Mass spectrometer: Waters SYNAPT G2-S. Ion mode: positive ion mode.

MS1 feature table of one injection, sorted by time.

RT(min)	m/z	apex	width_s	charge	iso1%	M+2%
19.93	773.2269	1.1e3	64	-	-	-
19.93	837.2433	1.1e3	80	-	-	-
19.93	768.3141	1.1e3	64	-	-	-
19.93	297.2158	6.6e2	45	-	-	-
19.93	125.1077	5.8e2	29	-	-	-
19.99	557.0913	3.0e3	176	-	-	-
19.99	657.0708	2.5e3	256	-	-	-
19.99	773.2085	2.2e3	50	-	-	-
19.99	158.1174	1.6e3	67	-	-	-
19.99	739.1472	1.2e3	202	-	-	-
19.99	567.1669	1.0e3	26	-	-	-
19.99	803.3246	9.4e2	43	-	-	-
19.99	725.1421	9.1e2	76	-	-	-
19.99	137.0461	6.9e2	88	-	-	-
19.99	794.1689	6.1e2	29	-	-	-
20.08	825.1355	1.6e3	135	-	-	-
20.08	555.2185	1.1e3	214	-	-	-
20.08	250.1897	9.2e2	50	-	-	-
20.08	368.4227	8.7e2	76	-	-	-
20.08	836.1758	7.3e2	64	-	-	-
20.08	344.2976	7.2e2	155	-	-	-
20.08	768.2923	6.4e2	29	-	-	-
20.08	692.1400	6.1e2	22	-	-	-
20.08	329.3139	5.8e2	64	-	-	-
20.08	743.3033	5.7e2	26	-	-	-
20.14	836.2234	2.1e3	38	-	-	-
20.14	639.1915	1.6e3	88	-	-	-
20.14	723.5068	9.2e2	29	-	-	-
20.14	724.2752	7.9e2	152	-	-	-
20.14	301.1750	6.8e2	50	-	-	-
20.14	849.1097	5.0e2	21	-	-	-
20.22	643.1752	1.0e3	84	-	-	-
20.22	815.2148	9.1e2	59	-	-	-
20.22	827.2261	9.1e2	33	-	-	-
20.22	531.2323	5.6e2	43	-	-	-
20.22	805.2228	5.2e2	29	-	-	-
20.28	349.1818	1.7e3	349	-	-	-
20.28	675.0443	1.2e3	168	-	-	-
20.28	659.0685	1.1e3	176	-	-	-
20.28	609.1614	9.9e2	33	-	-	-
20.28	808.3024	7.4e2	45	-	-	-
20.28	825.2414	6.2e2	29	-	-	-
20.28	124.0867	5.4e2	24	-	-	-
20.28	129.1021	4.6e2	21	-	-	-
20.34	722.2686	7.3e2	34	-	-	-
20.34	576.2623	7.0e2	33	-	-	-
20.42	593.2656	1.2e3	43	-	-	-
20.42	841.3900	6.1e2	138	-	-	-
20.48	662.1577	9.5e2	33	-	-	-
20.48	643.2042	6.8e2	59	-	-	-
20.48	252.1703	6.2e2	33	-	-	-
20.56	785.2235	1.2e3	29	-	-	-
20.56	639.1707	8.1e2	59	-	-	-
20.56	838.1970	6.6e2	38	-	-	-
20.56	821.2177	5.9e2	55	-	-	-
20.62	104.1072	9.5e2	114	-	-	-
20.62	487.5040	9.4e2	88	-	-	-
20.62	237.2309	6.6e2	67	-	-	-
20.62	329.2280	5.7e2	34	-	-	-
20.62	687.2346	5.4e2	38	-	-	-
20.62	220.1691	4.9e2	50	-	-	-
20.71	701.0690	1.1e3	81	-	-	-
20.71	661.3819	9.1e2	42	-	-	-
20.71	306.3049	7.3e2	50	-	-	-
20.71	537.2446	4.9e2	17	-	-	-
20.71	429.2917	4.4e2	50	-	-	-
20.77	655.0782	7.1e2	97	-	-	-
20.77	783.1651	6.5e2	29	-	-	-
20.77	804.2019	6.2e2	29	-	-	-
20.77	831.2066	6.1e2	41	-	-	-
20.77	624.1639	5.0e2	33	-	-	-
20.83	539.3440	1.9e3	202	1	32	-
20.83	551.6328	1.2e3	38	-	-	-
20.83	825.2935	1.0e3	76	-	-	-
20.83	807.2797	6.3e2	59	-	-	-
20.83	769.2813	5.8e2	38	-	-	-
20.91	389.2271	6.5e2	71	-	-	-
20.91	795.1320	4.8e2	29	-	-	-
20.97	705.4038	8.6e2	112	-	-	-
20.97	541.2641	7.7e2	29	-	-	-
20.97	409.2807	6.7e2	117	-	-	-
20.97	558.0981	6.5e2	38	-	-	-
20.97	629.3103	4.7e2	29	-	-	-
21.05	634.0970	1.3e3	41	-	-	-
21.05	723.5030	7.2e2	46	-	-	-
21.05	766.1707	7.0e2	50	-	-	-
21.05	702.0641	6.8e2	46	-	-	-
21.05	577.3686	5.4e2	22	-	-	-
21.11	789.2170	1.2e3	29	-	-	-
21.11	709.1350	1.0e3	59	-	-	-
21.11	804.2214	8.2e2	59	-	-	-
21.11	576.2671	7.9e2	46	-	-	-
21.11	559.0947	7.1e2	29	-	-	-
21.11	515.2580	5.3e2	29	-	-	-
21.11	761.3222	5.1e2	41	-	-	-
21.20	767.2942	1.5e3	38	-	-	-
21.20	725.1481	9.1e2	34	-	-	-
21.20	609.1576	7.3e2	133	-	-	-
21.20	635.1130	7.2e2	29	-	-	-
21.26	600.1106	1.3e3	29	-	-	-
